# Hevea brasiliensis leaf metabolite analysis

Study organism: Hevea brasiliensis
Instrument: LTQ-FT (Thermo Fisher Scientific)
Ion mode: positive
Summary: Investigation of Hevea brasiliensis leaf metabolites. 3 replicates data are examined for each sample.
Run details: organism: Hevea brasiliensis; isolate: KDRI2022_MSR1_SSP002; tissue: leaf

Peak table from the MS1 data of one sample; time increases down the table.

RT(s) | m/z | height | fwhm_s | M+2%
1976 | 304.635 | 8.0e3 | 8 | -
1976 | 405.458 | 6.5e3 | 19 | -
1976 | 541.282 | 5.5e3 | 16 | -
1977 | 394.186 | 8.0e3 | 7 | -
1980 | 559.179 | 8.2e3 | 8 | -
1983 | 271.189 | 1.7e4 | 7 | -
1983 | 538.285 | 1.1e4 | 13 | -
1983 | 249.206 | 9.6e3 | 59 | -
1983 | 266.233 | 6.1e3 | 16 | -
1984 | 469.354 | 3.0e4 | 55 | -
1984 | 625.276 | 1.6e4 | 46 | -
1984 | 311.995 | 1.5e4 | 11 | -
1984 | 304.634 | 1.4e4 | 11 | -
1984 | 533.202 | 1.1e4 | 11 | -
1984 | 596.219 | 9.9e3 | 11 | -
1984 | 491.336 | 9.5e3 | 52 | -
1984 | 573.195 | 8.9e3 | 11 | -
1984 | 405.208 | 8.0e3 | 37 | -
1984 | 405.459 | 7.1e3 | 27 | -
1984 | 405.447 | 6.9e3 | 38 | -
1984 | 810.941 | 5.3e3 | 96 | -
1986 | 553.596 | 1.2e4 | 30 | -
1986 | 309.991 | 1.1e4 | 178 | -
1986 | 568.239 | 8.9e3 | 11 | -
1986 | 351.113 | 6.7e3 | 15 | -
1987 | 304.635 | 1.0e4 | 8 | -
1987 | 420.172 | 7.7e3 | 4 | -
1990 | 435.092 | 5.3e3 | 6 | -
1992 | 1183.421 | 2.7e4 | 10 | -
1992 | 600.197 | 2.2e4 | 11 | -
1992 | 299.125 | 1.9e4 | 12 | -
1992 | 301.603 | 1.9e4 | 12 | -
1992 | 419.158 | 1.7e4 | 10 | -
1992 | 419.166 | 1.6e4 | 11 | -
1992 | 671.193 | 1.5e4 | 11 | -
1992 | 1178.466 | 1.5e4 | 10 | -
1992 | 837.379 | 1.2e4 | 11 | -
1992 | 351.107 | 8.8e3 | 12 | -
1992 | 299.128 | 7.8e3 | 12 | -
1992 | 201.065 | 7.5e3 | 9 | -
1992 | 665.164 | 7.0e3 | 11 | -
1992 | 665.146 | 6.5e3 | 11 | -
1992 | 301.606 | 6.3e3 | 11 | -
1992 | 401.149 | 6.2e3 | 12 | -
1992 | 311.001 | 6.0e3 | 18 | -
1994 | 301.596 | 2.2e4 | 11 | -
1994 | 540.244 | 1.0e4 | 12 | -
1994 | 1189.497 | 8.4e3 | 12 | -
1994 | 598.266 | 6.1e3 | 15 | -
1994 | 539.641 | 5.4e3 | 14 | -
1996 | 605.221 | 2.0e4 | 12 | -
1996 | 299.119 | 1.3e4 | 12 | -
1999 | 667.287 | 1.5e4 | 10 | -
1999 | 667.268 | 1.1e4 | 11 | -
1999 | 373.639 | 6.1e3 | 6 | -
1999 | 333.649 | 5.5e3 | 8 | -
2001 | 689.280 | 1.8e4 | 11 | -
2001 | 311.995 | 1.6e4 | 17 | -
2001 | 681.274 | 9.6e3 | 11 | -
2001 | 727.283 | 9.1e3 | 11 | -
2001 | 606.224 | 6.0e3 | 12 | -
2001 | 815.275 | 5.5e3 | 28 | -
2002 | 379.039 | 2.8e4 | 32 | -
2002 | 595.215 | 1.9e4 | 13 | -
2002 | 545.200 | 1.7e4 | 15 | -
2002 | 304.641 | 1.6e4 | 38 | -
2002 | 540.244 | 1.4e4 | 6 | -
2002 | 393.189 | 1.3e4 | 10 | -
2002 | 811.376 | 1.2e4 | 240 | -
2002 | 405.196 | 8.3e3 | 41 | -
2002 | 570.325 | 7.7e3 | 27 | -
2002 | 775.282 | 7.6e3 | 19 | -
2002 | 605.155 | 5.9e3 | 10 | -
2002 | 266.233 | 5.4e3 | 6 | -
2004 | 382.029 | 8.0e3 | 25 | -
2004 | 539.232 | 7.5e3 | 14 | -
2004 | 371.207 | 6.4e3 | 9 | -
2007 | 271.188 | 1.9e4 | 16 | -
2007 | 355.173 | 1.0e4 | 7 | -
2007 | 553.930 | 5.9e3 | 17 | -
2008 | 503.191 | 3.0e4 | 16 | -
2008 | 469.354 | 2.5e4 | 11 | -
2008 | 540.613 | 1.7e4 | 19 | -
2008 | 718.253 | 1.2e4 | 9 | -
2008 | 810.439 | 6.1e3 | 13 | -
2008 | 449.108 | 5.6e3 | 9 | -
2008 | 471.090 | 5.6e3 | 7 | -
2009 | 573.195 | 2.3e4 | 7 | -
2009 | 568.239 | 1.3e4 | 9 | -
2009 | 304.634 | 9.0e3 | 13 | -
2009 | 845.285 | 7.1e3 | 23 | -
2009 | 350.217 | 6.6e3 | 7 | -
2009 | 812.992 | 5.6e3 | 27 | -
2009 | 840.330 | 5.3e3 | 21 | -
2011 | 815.993 | 5.8e3 | 28 | -
2012 | 355.173 | 1.7e4 | 9 | -
2012 | 470.357 | 9.0e3 | 16 | -
2012 | 413.633 | 6.1e3 | 6 | -
2012 | 769.229 | 6.1e3 | 10 | -
2014 | 764.314 | 2.9e4 | 11 | -
2014 | 805.293 | 9.5e3 | 25 | -
2014 | 729.241 | 6.9e3 | 11 | -
2014 | 729.264 | 6.6e3 | 11 | -
2014 | 764.275 | 5.5e3 | 10 | -
2015 | 764.299 | 5.9e3 | 10 | -
2016 | 304.641 | 1.5e4 | 17 | -
2016 | 631.263 | 5.8e3 | 21 | -
2018 | 814.989 | 1.3e4 | 27 | -
2018 | 431.189 | 1.3e4 | 8 | -
2018 | 537.267 | 6.6e3 | 11 | -
2018 | 405.447 | 6.2e3 | 45 | -
2019 | 816.986 | 1.4e4 | 29 | 55
2019 | 485.206 | 7.5e3 | 13 | -
2021 | 379.039 | 2.9e4 | 15 | -
2021 | 394.191 | 1.1e4 | 6 | -
2021 | 311.001 | 7.1e3 | 8 | -
2021 | 541.280 | 6.7e3 | 29 | -
2021 | 405.459 | 6.6e3 | 14 | -
2021 | 532.312 | 6.6e3 | 10 | -
2022 | 469.354 | 2.7e4 | 44 | -
2022 | 1119.726 | 1.6e4 | 98 | -
2022 | 304.634 | 9.7e3 | 24 | -
2022 | 405.208 | 8.2e3 | 45 | -
2022 | 435.093 | 5.6e3 | 8 | -
2022 | 547.215 | 5.3e3 | 10 | -
2026 | 371.197 | 2.9e4 | 11 | -
2026 | 388.223 | 2.6e4 | 11 | -
2026 | 455.159 | 2.4e4 | 11 | -
2026 | 461.176 | 2.1e4 | 11 | -
2026 | 763.375 | 1.7e4 | 10 | -
2026 | 979.482 | 1.5e4 | 8 | -
2026 | 390.180 | 1.5e4 | 4 | -
2026 | 758.433 | 1.4e4 | 8 | -
2026 | 718.253 | 1.3e4 | 12 | -
2026 | 627.361 | 1.0e4 | 12 | -
2026 | 523.146 | 9.6e3 | 11 | -
2026 | 667.298 | 7.7e3 | 8 | -
2026 | 305.142 | 7.7e3 | 51 | -
2026 | 405.459 | 6.5e3 | 7 | -
2028 | 371.203 | 2.2e4 | 10 | -
2028 | 388.229 | 2.2e4 | 11 | -
2028 | 741.406 | 1.8e4 | 7 | -
2028 | 763.350 | 1.3e4 | 8 | -
2028 | 843.455 | 1.2e4 | 29 | -
2028 | 996.017 | 8.6e3 | 10 | -
2028 | 309.004 | 6.7e3 | 43 | -
2028 | 529.163 | 6.5e3 | 10 | -
2028 | 311.001 | 5.7e3 | 12 | -
2029 | 246.107 | 8.0e3 | 6 | -
2029 | 359.747 | 6.3e3 | 11 | -
2030 | 602.260 | 1.6e4 | 8 | -
2030 | 977.415 | 9.9e3 | 6 | -
2030 | 585.233 | 8.1e3 | 8 | -
2030 | 1120.729 | 7.2e3 | 91 | -
2032 | 607.215 | 3.4e4 | 10 | -
2032 | 771.285 | 2.3e4 | 10 | -
2032 | 271.188 | 1.9e4 | 19 | -
2032 | 311.995 | 1.7e4 | 60 | -
2032 | 304.641 | 1.4e4 | 25 | -
2032 | 766.330 | 1.4e4 | 18 | -
2032 | 607.191 | 5.9e3 | 11 | -
2033 | 236.184 | 2.1e4 | 27 | -
2033 | 533.236 | 8.1e3 | 7 | -
2033 | 537.211 | 5.4e3 | 17 | -
2035 | 393.120 | 9.3e3 | 13 | -
2036 | 379.038 | 2.4e4 | 6 | -
2036 | 729.263 | 1.7e4 | 13 | -
2036 | 734.303 | 8.6e3 | 22 | -
2036 | 382.156 | 5.6e3 | 8 | -
2037 | 769.255 | 1.8e4 | 17 | -
2037 | 764.299 | 1.7e4 | 13 | -
2037 | 729.241 | 1.3e4 | 14 | -
2037 | 538.229 | 1.2e4 | 10 | -
2037 | 553.261 | 9.3e3 | 14 | -
2037 | 543.184 | 9.0e3 | 8 | -
2037 | 739.258 | 7.3e3 | 17 | -
2039 | 655.237 | 2.8e4 | 13 | -
2039 | 769.230 | 1.4e4 | 13 | -
2039 | 764.275 | 1.2e4 | 14 | -
2040 | 567.223 | 1.2e4 | 11 | -
2040 | 650.281 | 1.2e4 | 14 | -
2040 | 570.325 | 6.2e3 | 19 | -
2042 | 382.029 | 5.6e3 | 22 | -
2042 | 405.458 | 5.4e3 | 7 | -
2043 | 379.038 | 2.4e4 | 9 | -
2043 | 540.613 | 1.4e4 | 23 | -
2043 | 801.296 | 1.1e4 | 9 | -
2043 | 495.184 | 1.1e4 | 9 | -
2043 | 249.206 | 7.7e3 | 14 | -
2043 | 653.282 | 7.4e3 | 7 | -
2043 | 235.545 | 7.2e3 | 16 | -
2044 | 603.205 | 2.9e4 | 9 | -
2044 | 449.094 | 2.8e4 | 9 | -
2044 | 449.103 | 2.6e4 | 9 | -
2044 | 598.250 | 2.6e4 | 9 | -
2044 | 271.188 | 2.2e4 | 23 | -
2044 | 471.084 | 1.9e4 | 10 | -
2044 | 471.075 | 1.8e4 | 9 | -
2044 | 304.641 | 1.3e4 | 23 | -
2044 | 533.060 | 1.3e4 | 9 | -
